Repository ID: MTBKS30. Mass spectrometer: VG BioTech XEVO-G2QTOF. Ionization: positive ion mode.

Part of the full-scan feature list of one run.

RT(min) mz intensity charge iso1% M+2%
10.81 336.327 1.2e2 - - -
10.82 163.038 2.1e2 - - -
10.82 606.273 2.0e2 - - -
10.82 268.276 2.4e2 - - -
10.82 142.124 2.9e2 - - -
10.82 684.500 1.5e2 - - -
10.83 357.240 1.2e2 - - -
10.84 281.251 4.5e2 - - -
10.84 199.168 2.0e2 - - -
10.84 640.433 2.0e2 - - -
10.84 255.211 1.9e2 - - -
10.84 202.178 1.6e2 - - -
10.84 336.323 1.4e2 - - -
10.85 503.335 1.6e2 - - -
10.85 281.239 1.6e2 - - -
10.85 363.308 1.4e2 - - -
10.85 255.235 2.9e2 - - -
10.86 381.078 3.5e2 - - -
10.86 723.461 1.8e2 - - -
10.86 182.957 1.7e2 - - -
10.86 591.398 3.5e2 - - -
10.86 606.238 2.3e2 - - -
10.86 635.430 2.1e2 - - -
10.86 381.070 1.6e2 - - -
10.86 90.508 1.3e2 - - -
10.87 465.383 2.0e2 - - -
10.87 235.180 1.6e2 - - -
10.87 381.086 1.9e2 - - -
10.87 622.267 1.5e2 - - -
10.87 600.421 1.4e2 - - -
10.87 251.140 1.3e2 - - -
10.90 631.400 4.4e2 - - -
10.90 482.398 3.6e2 - - -
10.90 202.177 2.8e2 - - -
10.90 285.272 2.0e2 - - -
10.90 509.174 1.8e2 - - -
10.90 254.155 1.7e2 - - -
10.90 253.213 1.7e2 - - -
10.90 746.567 1.2e2 - - -
10.90 247.244 1.2e2 - - -
10.91 321.219 2.3e2 - - -
10.91 623.296 2.0e2 - - -
10.91 182.962 1.5e2 - - -
10.91 173.130 1.4e2 - - -
10.91 81.070 1.3e2 - - -
10.91 111.115 1.2e2 - - -
10.92 297.243 5.5e2 - - -
10.92 352.319 5.1e2 - - -
10.92 153.129 4.1e2 - - -
10.92 241.216 3.3e2 - - -
10.92 279.097 2.4e2 - - -
10.92 679.437 2.4e2 - - -
10.92 394.354 1.9e2 - - -
10.92 623.265 1.5e2 - - -
10.92 553.436 1.3e2 - - -
10.93 110.020 3.9e2 - - -
10.93 382.249 3.5e2 - - -
10.93 526.432 3.3e2 - - -
10.93 518.357 2.8e2 - - -
10.93 153.124 2.8e2 - - -
10.93 421.359 2.7e2 - - -
10.93 632.398 2.3e2 - - -
10.93 316.202 2.2e2 - - -
10.93 195.121 1.8e2 - - -
10.93 269.245 1.8e2 - - -
10.93 291.193 1.8e2 - - -
10.93 417.274 1.7e2 - - -
10.93 733.325 1.7e2 - - -
10.93 280.239 1.6e2 - - -
10.93 151.093 1.6e2 - - -
10.93 237.149 1.4e2 - - -
10.93 311.300 1.4e2 - - -
10.93 659.518 1.3e2 - - -
10.93 99.080 1.1e2 - - -
10.94 435.291 3.6e2 - - -
10.94 649.407 2.7e2 - - -
10.94 591.380 2.7e2 - - -
10.94 383.258 2.6e2 - - -
10.94 618.433 2.2e2 - - -
10.94 102.091 1.7e2 - - -
10.94 411.217 1.7e2 - - -
10.94 449.095 1.5e2 - - -
10.94 301.219 1.5e2 - - -
10.94 285.275 1.4e2 - - -
10.94 614.469 1.4e2 - - -
10.94 359.224 1.3e2 - - -
10.94 369.241 1.2e2 - - -
10.94 155.107 1.1e2 - - -
10.95 482.405 4.6e2 - - -
10.95 415.278 4.5e2 - - -
10.95 503.331 4.3e2 1 53 -
10.95 225.170 3.7e2 - - -
10.95 167.106 3.4e2 - - -
10.95 333.298 3.3e2 - - -
10.95 136.019 2.7e2 - - -
10.95 137.131 2.4e2 - - -
10.95 163.111 2.1e2 - - -
10.95 170.093 2.0e2 - - -
10.95 123.116 2.0e2 - - -
10.95 315.190 1.9e2 - - -
10.95 221.154 1.8e2 - - -
10.95 95.085 1.8e2 - - -
10.95 111.521 1.6e2 - - -
10.95 235.175 1.6e2 - - -
10.95 365.247 1.3e2 - - -
10.95 581.397 1.3e2 - - -
10.95 245.111 1.3e2 - - -
10.95 466.417 1.2e2 - - -
10.95 309.226 1.1e2 - - -
10.96 465.376 4.7e2 - - -
10.96 415.285 4.0e2 - - -
10.96 547.364 3.7e2 - - -
10.96 371.251 3.1e2 - - -
10.96 125.094 1.1e2 - - -
10.97 109.101 1.6e2 - - -
10.98 333.293 3.0e2 - - -
10.98 235.134 2.5e2 - - -
10.98 279.157 2.5e2 - - -
10.98 421.351 2.3e2 - - -
10.98 207.137 1.9e2 - - -
10.98 293.215 1.7e2 - - -
10.98 191.957 1.6e2 - - -
10.98 187.122 1.3e2 - - -
10.99 297.240 4.5e2 - - -
10.99 371.267 1.6e2 - - -
10.99 672.294 1.4e2 - - -
11.00 614.485 1.5e2 - - -
11.00 177.054 1.2e2 - - -
11.04 343.227 2.4e2 - - -
11.04 391.291 1.8e2 - - -
11.04 595.293 1.2e2 - - -
11.05 611.326 2.8e2 - - -
11.05 153.141 2.7e2 - - -
11.05 187.127 2.0e2 - - -
11.05 282.253 1.9e2 - - -
11.05 251.133 1.8e2 - - -
11.05 309.229 1.6e2 - - -
11.07 653.310 5.0e2 - - -
11.07 627.285 3.6e2 - - -
11.07 295.226 2.6e2 - - -
11.07 236.143 2.2e2 - - -
11.07 251.188 1.3e2 - - -
11.09 357.245 1.8e2 - - -
11.09 189.965 1.6e2 - - -
11.09 658.516 1.4e2 - - -
11.09 667.270 1.3e2 - - -
11.09 184.981 1.3e2 - - -
11.09 86.080 1.1e2 - - -
11.11 265.252 5.0e2 - - -
11.11 136.022 2.5e2 - - -
11.11 100.075 2.5e2 - - -
11.11 254.152 2.4e2 - - -
11.11 608.277 1.7e2 - - -
11.12 336.324 2.3e2 - - -
11.12 279.239 1.2e2 - - -
11.14 149.025 3.2e2 - - -
11.14 607.263 1.3e2 - - -
11.14 391.280 1.3e2 - - -
11.14 212.128 1.3e2 - - -
11.14 309.204 1.2e2 - - -
11.17 637.271 3.8e2 - - -
11.17 279.228 1.8e2 - - -
11.19 228.196 2.8e2 - - -
11.19 184.985 2.5e2 - - -
11.19 200.162 2.4e2 - - -
11.19 142.097 2.4e2 - - -
11.19 669.293 2.2e2 - - -
11.19 163.147 1.3e2 - - -
11.19 235.187 1.2e2 - - -
11.20 200.166 2.9e2 - - -
11.20 517.357 2.3e2 - - -
11.20 173.131 1.6e2 - - -
11.22 590.259 2.7e2 - - -
11.22 601.416 1.9e2 - - -
11.22 605.401 1.8e2 - - -
11.22 184.989 1.7e2 - - -
11.22 295.225 1.7e2 - - -
11.22 561.382 1.3e2 - - -
11.22 429.301 1.2e2 - - -
11.23 171.149 5.5e2 - - -
11.23 146.982 3.6e2 - - -
11.23 479.276 3.5e2 - - -
11.23 228.188 3.1e2 - - -
11.23 299.703 2.7e2 - - -
11.23 130.161 2.5e2 - - -
11.24 112.018 2.6e2 - - -
11.24 163.114 2.2e2 - - -
11.25 566.157 2.4e2 - - -
11.25 234.963 1.8e2 - - -
11.25 70.065 1.2e2 - - -
11.27 829.481 3.0e2 - - -
11.27 198.150 2.3e2 - - -
11.27 351.200 1.2e2 - - -
11.30 339.338 4.7e2 - - -
11.30 289.141 3.1e2 - - -
11.30 254.151 3.0e2 - - -
11.30 381.241 1.5e2 - - -
11.30 102.092 1.5e2 - - -
11.30 241.162 1.5e2 - - -
11.30 341.216 1.4e2 - - -
